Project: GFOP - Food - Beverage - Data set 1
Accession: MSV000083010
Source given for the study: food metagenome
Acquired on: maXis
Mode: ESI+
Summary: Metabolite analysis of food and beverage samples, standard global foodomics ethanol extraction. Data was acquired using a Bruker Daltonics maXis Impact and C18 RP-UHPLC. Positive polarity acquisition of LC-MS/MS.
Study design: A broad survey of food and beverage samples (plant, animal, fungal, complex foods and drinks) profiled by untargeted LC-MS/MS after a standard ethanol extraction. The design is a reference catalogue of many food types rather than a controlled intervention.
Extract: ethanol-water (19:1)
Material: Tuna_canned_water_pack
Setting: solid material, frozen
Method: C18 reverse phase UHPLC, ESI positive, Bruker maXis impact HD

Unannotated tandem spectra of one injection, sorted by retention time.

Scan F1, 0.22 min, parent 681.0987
m/z 156.0764:164 | 178.0593:137 | 200.0404:211 | 216.0150:66 | 227.1125:77 | 241.0856:36 | 241.1287:601 | 249.0947:114 | 263.1125:147 | 271.0804:84 | 285.0934:999 | 286.0968:98 | 287.0500:65 | 301.0670:127 | 302.0702:38 | 418.1686:93 | 440.1494:225 | 441.1514:88 | 442.1492:55 | 462.1428:173 | 489.2106:36 | 503.2222:81 | 504.2149:33 | 525.2042:44 | 533.1854:60 | 547.1982:506 | 548.2003:164 | 563.1730:82

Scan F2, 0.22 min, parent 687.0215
m/z 156.0771:396 | 178.0601:392 | 200.0418:744 | 216.0160:313 | 241.1293:747 | 242.1309:98 | 249.0950:229 | 263.1121:269 | 271.0781:459 | 285.0938:999 | 286.0952:147 | 287.0538:96 | 301.0667:617 | 317.0424:93 | 355.0988:155 | 377.0910:261 | 427.0388:90 | 440.1501:139 | 448.1251:109 | 462.1411:462 | 463.1427:107 | 478.1200:81 | 533.1800:323 | 534.1811:96 | 547.1956:796 | 548.2001:179 | 563.1729:235 | 639.1844:116

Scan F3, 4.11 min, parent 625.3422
m/z 477.9914:44 | 540.0084:118 | 558.0190:43 | 622.0317:999 | 623.0342:269

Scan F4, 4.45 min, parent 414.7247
m/z 70.0668:76 | 110.0728:173 | 120.0809:229 | 132.1027:92 | 138.0685:38 | 162.1024:36 | 166.0615:162 | 181.1090:40 | 207.1245:121 | 208.1268:31 | 209.1027:101 | 213.1221:73 | 219.0865:58 | 235.1196:999 | 236.1229:163 | 237.0995:52 | 306.1571:312 | 307.1616:75 | 338.1535:79 | 356.1730:35 | 384.1669:165 | 385.1729:62 | 403.2090:62

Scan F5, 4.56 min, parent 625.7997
m/z 393.9726:50 | 455.9832:30 | 475.9920:45 | 477.9892:55 | 478.9923:39 | 540.0078:126 | 541.0076:91 | 558.0192:44 | 559.0207:32 | 622.0288:607 | 623.0319:999 | 624.0338:182

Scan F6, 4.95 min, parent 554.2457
m/z 148.0033:62 | 413.2651:41 | 484.2589:50 | 502.2566:58 | 518.2389:48 | 520.2694:42 | 536.2360:110 | 537.2362:58 | 554.2479:999

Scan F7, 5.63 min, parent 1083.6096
m/z 115.0877:73 | 129.1019:71 | 198.1239:170 | 226.1194:989 | 227.1219:102 | 233.1495:58 | 325.1878:741 | 326.1906:158 | 425.2412:145 | 428.2322:86 | 456.2281:379 | 457.2314:95 | 530.3201:185 | 531.3200:63 | 541.3180:60 | 569.3107:333 | 570.3148:88 | 609.3624:75 | 612.3583:97 | 640.3480:410 | 641.3505:160 | 794.9792:55 | 1005.8883:62 | 1006.2307:73 | 1043.2524:68 | 1043.5876:106 | 1043.9210:88 | 1083.6088:999

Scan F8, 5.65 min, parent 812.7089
m/z 70.0675:73 | 86.0979:314 | 115.0874:124 | 120.0654:90 | 129.1028:127 | 183.1494:76 | 198.1239:201 | 200.1412:77 | 211.1458:98 | 226.1191:999 | 227.1212:79 | 228.1340:87 | 233.1502:417 | 282.1818:98 | 310.2133:69 | 325.1883:654 | 326.1916:101 | 369.2046:97 | 425.2410:264 | 426.2424:98 | 456.2277:267 | 457.2286:66 | 496.2808:73 | 538.3248:78 | 569.3127:163 | 609.3634:129 | 640.3523:280 | 641.3512:150

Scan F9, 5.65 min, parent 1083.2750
m/z 129.1039:84 | 198.1233:139 | 226.1199:999 | 227.1217:110 | 297.1929:68 | 325.1877:828 | 326.1900:117 | 425.2380:148 | 428.2330:65 | 456.2287:439 | 457.2323:81 | 530.3205:223 | 531.3251:57 | 541.3178:53 | 569.3112:313 | 570.3149:112 | 609.3640:90 | 612.3521:74 | 640.3509:457 | 641.3539:168 | 642.3493:63 | 1005.8921:135 | 1006.5529:59 | 1043.2633:66 | 1043.5887:76 | 1043.9230:88 | 1044.2550:64 | 1083.2760:963

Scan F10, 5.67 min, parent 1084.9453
m/z 115.0891:59 | 129.1025:82 | 198.1238:135 | 226.1193:938 | 227.1210:102 | 228.1341:73 | 233.1491:67 | 325.1873:874 | 326.1897:165 | 425.2394:131 | 428.2360:79 | 456.2282:395 | 457.2333:93 | 530.3195:230 | 541.3140:80 | 569.3122:314 | 570.3110:119 | 609.3659:67 | 612.3535:82 | 640.3475:402 | 641.3535:180 | 1005.8923:89 | 1006.2314:80 | 1043.5830:93 | 1043.9185:90 | 1044.2584:69 | 1082.9423:505 | 1083.2726:999

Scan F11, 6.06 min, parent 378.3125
m/z 95.0619:99 | 240.2691:36 | 305.2956:999 | 306.2993:212 | 332.3070:417 | 333.3112:111 | 334.3211:237 | 335.3233:44 | 378.3123:700

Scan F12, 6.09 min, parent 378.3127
m/z 95.0611:99 | 305.2954:999 | 306.2991:170 | 332.3067:340 | 333.3105:87 | 334.3224:207 | 335.3282:47 | 378.3124:529
